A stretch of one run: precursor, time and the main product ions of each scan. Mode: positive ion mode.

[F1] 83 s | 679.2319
# ABUNDANT, above 20% of base peak
365.1369 337.1053 366.1427
# LESS ABUNDANT, 5-20%
338.1099
# LOW ABUNDANCE, below 5%
630.4453 367.1431 183.0008 370.8257 109.0626

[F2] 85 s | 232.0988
# ABUNDANT, above 20% of base peak
232.0972 102.0552 188.0693 84.0831
# LESS ABUNDANT, 5-20%
105.0379 133.0815 168.9583 177.0591 188.1059 192.0633 208.1139 209.0668 195.0648 109.0617 185.1068 209.0363 126.0330 146.0608 118.0643 197.0097 205.0372 219.0746

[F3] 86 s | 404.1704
# ABUNDANT, above 20% of base peak
404.1669
# LESS ABUNDANT, 5-20%
304.1190 150.0537 83.0470 303.0883 387.2133
# LOW ABUNDANCE, below 5%
286.1127 358.1323 102.0650 123.0480 149.0609 328.1791 184.1080 287.1219 333.0559 105.0350 173.0689 247.1082 290.3420 158.0639 187.0254 265.0734

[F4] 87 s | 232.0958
# ABUNDANT, above 20% of base peak
232.0972 208.1190 105.0356 188.0670 209.0675 179.0000 187.1078
# LESS ABUNDANT, 5-20%
199.0233 186.0930 132.9965 177.0069 130.9809 230.1380 215.0495 199.1119 102.0601 179.0792 207.9642 132.0833 95.0856 123.0798 152.0739

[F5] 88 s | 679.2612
# ABUNDANT, above 20% of base peak
365.1364 337.1053 366.1399
# LESS ABUNDANT, 5-20%
338.1079
# LOW ABUNDANCE, below 5%
367.1434

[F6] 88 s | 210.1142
# ABUNDANT, above 20% of base peak
149.0596 105.0330
# LESS ABUNDANT, 5-20%
179.0493 202.0744 118.0230 119.0877 183.0594 165.0867 163.0332 186.9659 88.0450 96.0454 207.1248 121.0775 153.0950 135.0888 152.9573 175.0008 184.0080 193.0978

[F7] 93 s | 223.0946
# ABUNDANT, above 20% of base peak
223.0941
# LOW ABUNDANCE, below 5%
180.0055 215.0231 120.0819 132.9574 105.0388 128.9915 81.0286 105.0729 149.0065 153.0197 189.0617 197.0175 213.1224 149.0981 163.0664 204.0526 172.9863 164.0409 84.9589 206.0829

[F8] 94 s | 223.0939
# ABUNDANT, above 20% of base peak
223.0918
# LESS ABUNDANT, 5-20%
105.0308 114.1040
# LOW ABUNDANCE, below 5%
178.0608 91.0544 200.0318 176.0701 211.0074 77.1023 159.9662 167.1151 201.0363 163.0769 182.9846 207.0668 124.1135 179.1119 206.0724 97.0578 101.0583 176.1032 198.9564

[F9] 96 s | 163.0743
# ABUNDANT, above 20% of base peak
163.0745 105.0332
# LESS ABUNDANT, 5-20%
139.0515 106.0382 122.0121 139.1117 98.9563 151.0421 144.1330 118.9352

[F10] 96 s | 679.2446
# ABUNDANT, above 20% of base peak
365.1363 337.1053
# LESS ABUNDANT, 5-20%
366.1356
# LOW ABUNDANCE, below 5%
337.0674 391.0970

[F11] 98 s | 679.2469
# ABUNDANT, above 20% of base peak
365.1375 337.1035 366.1426
# LESS ABUNDANT, 5-20%
338.1066
# LOW ABUNDANCE, below 5%
367.1402 365.0838

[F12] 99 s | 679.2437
# ABUNDANT, above 20% of base peak
365.1354 337.1033
# LESS ABUNDANT, 5-20%
366.1428 338.1092
# LOW ABUNDANCE, below 5%
365.0860 139.0405

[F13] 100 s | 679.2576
# ABUNDANT, above 20% of base peak
365.1359 337.1047 366.1386
# LESS ABUNDANT, 5-20%
338.1114
# LOW ABUNDANCE, below 5%
367.1407 307.0846 337.0591

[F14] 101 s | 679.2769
# ABUNDANT, above 20% of base peak
365.1371 337.1070 366.1396
# LESS ABUNDANT, 5-20%
338.1072
# LOW ABUNDANCE, below 5%
367.1417 232.0931 523.4595

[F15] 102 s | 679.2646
# ABUNDANT, above 20% of base peak
365.1361 337.1051
# LESS ABUNDANT, 5-20%
366.1440 338.1088
# LOW ABUNDANCE, below 5%
243.1042 291.0798

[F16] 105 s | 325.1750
# ABUNDANT, above 20% of base peak
325.1769
# LESS ABUNDANT, 5-20%
81.0351 280.1180 305.0486 207.1190 239.0530 323.1069 261.0026 319.0543 160.1046 235.2584 251.9159 307.0901 123.0184 212.0310 306.2183 133.0895 137.0616 254.9731 309.0178 105.0353 202.0598

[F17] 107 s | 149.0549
# ABUNDANT, above 20% of base peak
105.0344
# LESS ABUNDANT, 5-20%
128.0527 122.0166 141.9780 99.0023 135.0500 77.0361 78.0406
# LOW ABUNDANCE, below 5%
130.0075 139.0158 102.9694

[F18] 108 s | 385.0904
# ABUNDANT, above 20% of base peak
385.0869
# LESS ABUNDANT, 5-20%
383.0717 242.1171 254.1397 218.0880 196.1060 275.0723 169.0513 327.9088 181.0464 173.1144 348.1283 383.1935 270.1754 217.1228 239.0474 286.0937 195.1134 210.0367 202.0459 149.0607 174.0916

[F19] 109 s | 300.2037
# ABUNDANT, above 20% of base peak
283.1755 89.0629
# LESS ABUNDANT, 5-20%
177.1122 255.0741 236.8911 241.0584 86.0630 188.0713 254.0889 262.0893 152.0658 296.7189 167.0689 280.2401 113.0983 218.0755 269.1077 285.1813 119.0634 212.0579 282.0332 171.0603

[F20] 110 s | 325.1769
# ABUNDANT, above 20% of base peak
325.1759 207.1136
# LESS ABUNDANT, 5-20%
189.1005 208.1194 233.1351
# LOW ABUNDANCE, below 5%
86.0969 323.1560 114.1070 187.0059 181.0533 323.1134 209.0629 179.0833 260.9338 126.0523 153.1425 121.0663 238.1444 265.1233 279.1066 265.0572 107.0579

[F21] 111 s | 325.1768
# ABUNDANT, above 20% of base peak
325.1743 207.1128
# LESS ABUNDANT, 5-20%
225.1205
# LOW ABUNDANCE, below 5%
280.1620 312.1483 189.0992 269.2915 314.1567 323.1176 147.0998 185.1122 308.0472 187.0120 191.0437 121.0691 152.0694 208.1104 243.8989 155.1484 220.1053 109.0258 148.0775

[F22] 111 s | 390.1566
# ABUNDANT, above 20% of base peak
390.1539
# LESS ABUNDANT, 5-20%
358.1252 238.0712 388.1752 164.0725 309.8221
# LOW ABUNDANCE, below 5%
105.0343 317.1230 159.0704 161.9956 181.0883 205.0558 212.1019 272.0633 388.1344 311.0640 382.6568 114.0676 161.0397 233.0924 298.9540 323.0088

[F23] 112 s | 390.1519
# ABUNDANT, above 20% of base peak
390.1562
# LESS ABUNDANT, 5-20%
270.0728 360.1066 179.0635 308.0730 357.9994 151.0378 186.1426 388.1393 192.9873 388.2128 130.0667 124.0434 164.9744 335.0891 351.0751 263.1140
# LOW ABUNDANCE, below 5%
154.0491 185.0861 217.1229 347.6505 249.1024

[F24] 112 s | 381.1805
# ABUNDANT, above 20% of base peak
140.1199 205.1001 87.0555
# LESS ABUNDANT, 5-20%
300.1001 143.0894 181.0508 234.0672 227.1558 362.1224 161.0795 201.0616 215.1075 200.9677 301.1157 192.0387 215.1826 216.0922 327.1037 160.0091 219.1055 273.1153 177.1160

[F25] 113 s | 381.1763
# ABUNDANT, above 20% of base peak
381.1731 140.1188
# LESS ABUNDANT, 5-20%
207.0718 199.0975 379.1416 201.0586 278.1142 356.8799 270.0703 304.1104 315.1294 167.0771 170.0661 313.7599 235.1053 361.1208 143.0752 277.1668 343.1017 105.0353 196.0509 265.1342

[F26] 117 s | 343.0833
# ABUNDANT, above 20% of base peak
163.0748 105.0336
# LESS ABUNDANT, 5-20%
237.0527 163.0372 325.0707 283.0647 265.0505 341.1581 137.0229 211.1474 326.0740 164.0771 255.0662 181.0464 324.1443 147.0459 336.1165 267.0560 341.2066 209.0555 232.1093 323.0573

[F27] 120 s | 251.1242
# ABUNDANT, above 20% of base peak
251.1241
# LESS ABUNDANT, 5-20%
226.1039 123.1203 189.0935 194.0761 230.1330 177.0097 104.1063 119.0731 190.1161 160.1145 166.0648 204.0664 187.1074 196.0388 238.0603 143.0545 234.0596 236.0709 241.1148 172.1139 183.0998

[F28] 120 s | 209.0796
# ABUNDANT, above 20% of base peak
209.0785
# LESS ABUNDANT, 5-20%
149.0633 184.7991 177.0508 109.0249 161.0936 183.0756 191.0910 205.0789 150.0661 163.0660 185.1009 187.0247 192.0618 198.0593 180.0951 84.9596 146.0255 105.0310 173.0650 193.0842
# LOW ABUNDANCE, below 5%
186.9769

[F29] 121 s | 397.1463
# ABUNDANT, above 20% of base peak
397.1522
# LESS ABUNDANT, 5-20%
262.1164 395.1675 116.0744 395.1230 395.2401 215.0275 388.1029 355.2368 209.0779 304.0845 308.0543 393.2506 101.8772 278.1492 338.0856 211.0872 318.0755 353.1562 105.0213 156.0776 198.1182

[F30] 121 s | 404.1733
# ABUNDANT, above 20% of base peak
404.1679
# LESS ABUNDANT, 5-20%
150.0518 304.1156 256.0527 220.0955 396.1491 286.1050 182.0788 307.0466 186.1530 223.0759 402.1586 177.0639 206.0752 329.1530 299.1200 328.6673 199.0550 207.1138 210.0806 402.1809 188.0676

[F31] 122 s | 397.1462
# ABUNDANT, above 20% of base peak
397.1477 395.1867
# LESS ABUNDANT, 5-20%
209.0797 217.0880 353.0955 234.0963 235.0916 200.0940 192.1731 221.0742 294.1357 346.3004 191.0538 208.0634 167.0694 178.1218 237.1202 322.1743 187.1315 180.1233 188.1020 395.0516

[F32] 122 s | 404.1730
# ABUNDANT, above 20% of base peak
404.1738 402.1964
# LESS ABUNDANT, 5-20%
401.1932 304.1153 258.0738 286.1050 127.0378 233.0756 281.1293 255.1206 178.0915 229.0182 386.1569 402.2369 314.0602 157.0730 338.1007 167.0649 364.1561 195.0234 309.1412 289.0668

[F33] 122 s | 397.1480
# ABUNDANT, above 20% of base peak
397.1481
# LESS ABUNDANT, 5-20%
395.1208 209.0791 167.0773 189.0961 234.0836 395.2266 191.0695 154.0867 124.0366 395.1722 291.1516 378.2140 387.1971 235.0961 351.1212 180.1249 235.1557 267.1290 313.0163
# LOW ABUNDANCE, below 5%
247.1483 262.0695

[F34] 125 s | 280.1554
# ABUNDANT, above 20% of base peak
280.1568 180.1018 259.0623
# LESS ABUNDANT, 5-20%
148.0755 268.0721 185.0830 223.0548 183.0658 101.0622 261.0291 182.0388 228.8745 233.1601 277.0688
# LOW ABUNDANCE, below 5%
167.0634 169.0446 222.1113 118.0663 177.0925 257.1023 186.0871 241.0541

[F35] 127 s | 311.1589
# ABUNDANT, above 20% of base peak
311.1609 309.1808 209.1278
# LESS ABUNDANT, 5-20%
149.0569 293.1571 112.0405 265.1320 309.1327 207.0894 137.0738 116.0719 193.0788 221.1264 283.0314 291.1651 180.0616 203.0482 207.0575 275.1016 309.1033 179.0421 267.1221

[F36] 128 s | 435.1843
# ABUNDANT, above 20% of base peak
435.1846 433.1833 361.1501
# LESS ABUNDANT, 5-20%
406.1119 213.0724 331.1555 131.0838 195.0753 165.0692 433.0901 236.0572 140.1233 277.0901 290.1850 147.0863 264.1414 418.1494 227.0878 263.0815 111.9632 279.1712 280.0515

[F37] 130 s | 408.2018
# ABUNDANT, above 20% of base peak
408.2044 406.1837 391.1952 279.1568
# LESS ABUNDANT, 5-20%
163.0763 181.0841 348.1060 245.1047 228.1205 326.1324 251.0583 278.1675 207.1041 239.1346 273.1165 189.0933 111.0455 235.1478 237.0856 271.0932 389.1379 291.0603

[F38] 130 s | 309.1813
# ABUNDANT, above 20% of base peak
309.1782 307.1658
# LESS ABUNDANT, 5-20%
209.1295 181.0522 241.1476 163.0388 182.0505 292.1282 120.0793 210.1434 307.2046 204.0378 247.0526 274.1487 292.0403
# LOW ABUNDANCE, below 5%
192.0826 96.0387 139.0414 175.1121 161.0743 234.1363 114.0716

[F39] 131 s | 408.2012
# ABUNDANT, above 20% of base peak
408.1979 391.1986 165.0561 406.1632 317.1416 137.0629 147.0471 163.0757 181.0865 390.2080 203.0731 208.1108 392.1419 330.1992 355.1090 336.0818 393.1200 328.1514 348.1340 227.0904 216.0964 225.1185

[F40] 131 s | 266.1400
# ABUNDANT, above 20% of base peak
266.1378 152.0724
# LESS ABUNDANT, 5-20%
221.1279 249.1314 218.0894 136.9319 176.1047 249.0732 121.0064 177.0489 185.0059 209.0745 128.0667 201.0805 135.0903 114.1045 173.1109 222.1015 177.0012 205.0842 248.1194 146.0934

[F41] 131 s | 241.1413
# ABUNDANT, above 20% of base peak
241.1416
# LESS ABUNDANT, 5-20%
228.0468 126.0549 110.9762 95.0514 134.9978 197.0733 177.1112 219.0166 237.0072 227.9922 218.1195 236.9846
# LOW ABUNDANCE, below 5%
180.0658 212.1206 163.0397 167.0195 237.9949 223.2827 151.0156 154.0614 196.1022

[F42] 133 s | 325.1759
# ABUNDANT, above 20% of base peak
325.1767
# LESS ABUNDANT, 5-20%
225.1252 207.1111
# LOW ABUNDANCE, below 5%
125.0697 323.1367 307.1635 323.1568 126.0513 279.1110 163.0870 306.1814 226.1250 130.0851 182.0879 161.1097 127.0571 224.1151 225.0960 162.0634 237.0282 281.1392 163.0409

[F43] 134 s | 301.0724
# ABUNDANT, above 20% of base peak
301.0720
# LESS ABUNDANT, 5-20%
299.1070 299.1454 143.0647 142.0879 241.0992 282.2173 284.0989 205.1380 226.0290 173.1346 256.0951 114.1028 269.0963
# LOW ABUNDANCE, below 5%
277.0479 251.1855 121.0591 188.1014 137.0643 165.0744 186.1126 197.0909

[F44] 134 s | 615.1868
# ABUNDANT, above 20% of base peak
337.1039
# LESS ABUNDANT, 5-20%
338.1049 301.0730
# LOW ABUNDANCE, below 5%
339.1035 335.1462 613.2463

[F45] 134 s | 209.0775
# ABUNDANT, above 20% of base peak
209.0803 149.0589
# LESS ABUNDANT, 5-20%
151.0659 154.0493 186.0553 167.1519 185.0863 182.0804 186.0035 105.0322 168.1080 183.1094 181.0320 182.1212 124.0838 95.0472 131.0198 146.0954 195.0120 150.1115 157.0695 172.1186

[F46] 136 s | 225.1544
# ABUNDANT, above 20% of base peak
207.1520 179.1562 208.1551 207.0996
# LESS ABUNDANT, 5-20%
120.0835 125.0766 154.0347 168.7905 192.0349 183.0853 189.0930 168.0554 164.0714 137.0606 190.0906 139.9911 184.9590 201.9632 87.0448 97.0716 151.0681 170.0882

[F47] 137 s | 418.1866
# ABUNDANT, above 20% of base peak
418.1854
# LESS ABUNDANT, 5-20%
150.0554 304.1184 416.1530 401.1607 416.1953
# LOW ABUNDANCE, below 5%
401.1199 374.1642 173.0935 256.0636 270.0764 237.0320 402.1790 259.1094 151.0508 262.1303 416.2928 142.0906 187.0787 258.0790 315.1092 335.6743

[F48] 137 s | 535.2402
# ABUNDANT, above 20% of base peak
114.1036 535.2452 431.2266
# LESS ABUNDANT, 5-20%
533.1564 337.1002 365.1299 475.2102 514.6562 260.1668 532.2117 303.0855 309.0459 229.1327 533.1030 112.0848 219.0701 421.1534 118.0550 533.2642 211.0959 384.1366 177.0288

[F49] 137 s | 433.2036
# ABUNDANT, above 20% of base peak
433.2074 303.0877
# LESS ABUNDANT, 5-20%
151.0436 431.2224 431.1672 279.0955 215.0590 268.0991 135.0891 181.1015 233.0790 260.1068 413.1739 405.1552 330.1719 297.1328 167.0808 205.0472 285.1321 343.0908 185.0957 341.0275

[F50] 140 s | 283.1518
# ABUNDANT, above 20% of base peak
283.1523
# LESS ABUNDANT, 5-20%
265.1423 265.1939 238.1108 266.1417 281.2170 220.0519 221.0648 202.0867 140.1179 176.0105 244.0675 246.1121
# LOW ABUNDANCE, below 5%
109.0264 154.1316 164.1040 222.0616 247.0843 267.1682 145.1015 268.1342 132.9858

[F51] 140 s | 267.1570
# ABUNDANT, above 20% of base peak
267.1565
# LESS ABUNDANT, 5-20%
249.1133 179.1055 265.1638 208.0476 208.0940 233.1210 265.1425 233.0916 200.0691 207.0225 112.0860 157.1011 165.0941 167.0695 258.0641 140.0586 169.0649 169.0861 172.1263 222.0674 131.0815

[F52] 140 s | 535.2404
# ABUNDANT, above 20% of base peak
114.1028 431.2284 535.2426
# LESS ABUNDANT, 5-20%
475.2210 432.2281 533.2197 337.1105 533.1593 532.2186 533.2653 160.0852 473.1404 476.2270 176.1108
# LOW ABUNDANCE, below 5%
339.1253 518.2058 167.0719 114.0760 365.1267 462.0889 272.1090 403.1385

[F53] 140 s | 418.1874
# ABUNDANT, above 20% of base peak
418.1857
# LESS ABUNDANT, 5-20%
150.0524 416.1689 257.1122
# LOW ABUNDANCE, below 5%
378.1487 399.1259 356.1750 400.1946 202.1552 231.0606 270.0824 211.0992 215.0276 242.0857 373.0127 176.0877 222.0978 256.0562 166.1172 260.0928 416.2578 416.6785

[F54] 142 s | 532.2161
# ABUNDANT, above 20% of base peak
473.1469 532.2170 114.1012 275.0929 474.1559
# LESS ABUNDANT, 5-20%
529.2087 431.2260 231.0649 530.2204 265.0905 323.1481 208.7560 127.0468 472.2052 426.1569 231.1092 353.1123 194.0756 431.6750 150.0928 346.1416 337.1006

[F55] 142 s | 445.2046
# ABUNDANT, above 20% of base peak
265.1441 266.1464 247.1270
# LESS ABUNDANT, 5-20%
159.0804 443.1758 248.1359 123.0430 415.1843 443.2220 163.0428 265.0983 169.0704 163.0740 233.0813 85.0295 173.0741 192.1261 116.0761 143.0656 283.1072 431.1516 160.9933

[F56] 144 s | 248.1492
# ABUNDANT, above 20% of base peak
118.0852 184.0970
# LESS ABUNDANT, 5-20%
142.0710 231.1506 152.0663 161.0613 118.0573 224.0958 206.0156 154.0959 124.0912 173.1317 201.0813 220.1061 232.0459 143.0024 226.0778 167.1033 147.0486 149.1095 162.0938 191.0564

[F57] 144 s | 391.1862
# ABUNDANT, above 20% of base peak
391.1873 273.1228
# LESS ABUNDANT, 5-20%
389.1677 291.1310 274.1277 151.0391 376.1074 175.0778 288.1113 389.2409 245.1233 389.1284 105.0337 370.7008 253.0818 295.0751 312.1326
# LOW ABUNDANCE, below 5%
255.1069 141.8263 180.1030 189.0907 293.1470

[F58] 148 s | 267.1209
# ABUNDANT, above 20% of base peak
267.1224
# LESS ABUNDANT, 5-20%
249.1507 249.0906
# LOW ABUNDANCE, below 5%
204.0775 179.1163 215.0522 250.1061 87.0645 115.0770 220.0702 245.0785 250.1420 189.0908 181.1036 191.0798 134.0625 220.0887 251.1526 257.0925 258.0569 99.0816 207.0384

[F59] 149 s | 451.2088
# ABUNDANT, above 20% of base peak
451.2148
# LESS ABUNDANT, 5-20%
449.1858 393.2092 156.0784 181.0518 207.0664 244.1082 140.0856 137.0664 160.0850 283.1022 301.1038 370.6845 147.0440 167.0786 269.0860 282.0528 345.7033 234.1116 260.1369 271.0586 271.0940

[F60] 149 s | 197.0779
# ABUNDANT, above 20% of base peak
197.0767
# LESS ABUNDANT, 5-20%
105.0333 173.0497 174.0798 142.9567 135.1165 155.9706 179.1073 178.0836 193.9996
# LOW ABUNDANCE, below 5%
135.0791 152.0683 152.1175 174.9854 128.9860 179.1514 193.0255

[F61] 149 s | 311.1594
# ABUNDANT, above 20% of base peak
311.1575 309.1747 309.1230
# LESS ABUNDANT, 5-20%
309.2204 149.0607 215.0279 150.1053 105.0347 294.1380 293.1564 165.0661 141.0683 151.0375 179.0692 138.0561 273.1433 116.9877 168.1060 171.0688 123.0780 126.0562 175.0762

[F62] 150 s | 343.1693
# ABUNDANT, above 20% of base peak
163.0755
# LESS ABUNDANT, 5-20%
164.0771 105.0337 341.1591 120.0792 341.1922 96.0442 128.0472 166.0890 121.1019 146.0565 121.0622 172.0709 323.1916 272.1427 148.0379
# LOW ABUNDANCE, below 5%
145.0682 236.0765 86.1010 239.0594 177.1383 225.1710

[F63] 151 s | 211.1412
# ABUNDANT, above 20% of base peak
211.1422 193.1326 151.1210 93.0706 105.0350
# LESS ABUNDANT, 5-20%
149.0545 137.0590 109.0978 129.0558 134.0695 167.0689 187.0502 157.1129 192.0719 96.0782 158.9969 149.0356 167.1232 107.0884 181.1285 169.0285 176.1111

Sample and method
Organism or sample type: Homo sapiens
Acquired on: maXis
Run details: material: feces
Study: Danone fermentation study
Accession: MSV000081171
